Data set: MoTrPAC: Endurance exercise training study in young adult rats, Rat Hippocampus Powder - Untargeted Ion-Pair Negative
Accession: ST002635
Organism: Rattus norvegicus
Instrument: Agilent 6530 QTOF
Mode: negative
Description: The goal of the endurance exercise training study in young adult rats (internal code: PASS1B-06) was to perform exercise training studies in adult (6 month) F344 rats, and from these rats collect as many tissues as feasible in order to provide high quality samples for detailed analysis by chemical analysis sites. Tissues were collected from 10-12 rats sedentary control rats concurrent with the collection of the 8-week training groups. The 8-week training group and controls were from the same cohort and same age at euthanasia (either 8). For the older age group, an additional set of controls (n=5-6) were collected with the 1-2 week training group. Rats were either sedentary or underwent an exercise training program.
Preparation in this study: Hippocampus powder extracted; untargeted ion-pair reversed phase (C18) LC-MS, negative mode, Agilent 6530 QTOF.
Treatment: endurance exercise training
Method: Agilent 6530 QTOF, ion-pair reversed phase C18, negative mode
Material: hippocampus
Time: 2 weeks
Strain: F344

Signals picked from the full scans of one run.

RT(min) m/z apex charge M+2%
10.67 847.138 1.9e3 1 28
10.67 790.125 1.7e3 - -
10.67 730.106 1.1e3 - -
10.69 665.156 2.3e3 1 -
10.69 963.053 1.1e3 - -
10.70 976.090 1.8e3 1 -
10.70 533.175 1.6e3 - -
10.70 771.071 1.5e3 - -
10.70 913.088 1.3e3 - -
10.72 891.108 3.2e3 1 -
10.72 828.112 2.2e3 1 -
10.72 1057.154 2.0e3 1 22
10.72 463.114 1.8e3 - -
10.74 1035.172 3.2e3 1 -
10.74 869.123 2.3e3 1 -
10.74 482.961 1.4e3 - -
10.75 504.944 1.3e3 - -
10.77 621.037 3.3e3 1 -
10.79 1096.580 1.4e3 1 -
10.79 1149.184 1.2e3 - -
10.80 729.059 2.1e3 - -
10.80 1127.201 1.6e3 - -
10.80 751.042 1.2e3 - -
10.80 1072.111 1.1e3 - -
10.82 302.052 3.8e3 - -
10.82 1006.165 3.7e3 1 -
10.82 1028.146 3.5e3 - -
10.82 638.031 3.5e3 1 -
10.82 342.045 2.6e3 - -
10.82 432.126 2.2e3 - -
10.82 1050.127 1.8e3 1 -
10.82 1170.106 1.6e3 1 -
10.82 882.975 1.3e3 - -
10.82 667.125 1.1e3 - -
10.82 775.178 1.0e3 - -
10.84 1192.091 4.3e3 1 15
10.84 755.074 3.1e3 1 -
10.84 419.987 2.0e3 1 -
10.84 240.051 1.6e3 - -
10.84 427.022 1.4e3 - -
10.84 827.058 1.3e3 - -
10.84 865.024 1.1e3 - -
10.85 893.003 3.9e3 1 -
10.85 914.984 1.4e3 1 -
10.85 776.110 1.3e3 1 -
10.85 879.968 1.3e3 - -
10.87 1087.133 1.6e3 1 -
10.87 558.899 1.4e3 - -
10.87 587.979 1.3e3 - -
10.87 631.955 1.0e3 - -
10.89 634.929 1.9e3 - -
10.89 739.203 1.7e3 1 -
10.89 621.924 1.6e3 - -
10.89 603.958 1.2e3 - -
10.89 1068.902 1.1e3 - -
10.89 191.020 1.1e3 - -
10.89 1072.923 1.0e3 - -
10.90 766.065 4.6e3 1 -
10.90 1078.929 2.4e3 1 20
10.90 728.152 2.1e3 1 -
10.90 1100.911 1.6e3 - -
10.90 1065.895 1.3e3 - -
10.90 1122.896 1.2e3 - -
10.92 612.948 3.3e3 1 -
10.92 549.953 3.2e3 - -
10.92 788.045 1.1e3 1 -
10.95 768.182 1.8e3 - -
10.95 719.907 1.5e3 - -
10.97 674.028 1.9e3 - -
10.99 804.879 1.1e3 - -
11.04 662.215 1.1e3 - -
11.05 663.048 1.1e3 - -
11.20 194.988 2.6e3 - -
11.20 130.993 1.4e3 - -
11.20 161.914 1.3e3 - -
11.20 459.193 1.1e3 - -
11.22 327.196 3.6e3 - -
11.22 132.924 3.3e3 - -
11.22 178.977 2.4e3 - -
11.22 100.934 2.1e3 - -
11.22 443.182 1.9e3 - -
11.22 377.190 1.6e3 - -
11.22 395.149 1.2e3 - -
11.22 945.130 1.2e3 1 -
11.24 112.986 2.5e3 - -
11.24 84.991 2.3e3 - -
11.24 241.010 2.2e3 - -
11.24 115.921 1.9e3 - -
11.25 1146.069 3.3e3 1 -
11.25 1168.049 1.3e3 1 -
11.27 226.995 1.8e3 - -
11.27 1149.072 1.0e3 - -
11.29 1082.167 1.3e3 2 -
11.29 116.929 1.2e3 - -
11.29 1129.092 1.1e3 - -
11.30 838.128 1.4e3 1 -
11.30 1153.084 1.0e3 - -
11.35 63.993 1.3e3 - -
11.37 892.073 2.3e3 - -
11.37 999.320 2.3e3 1 27
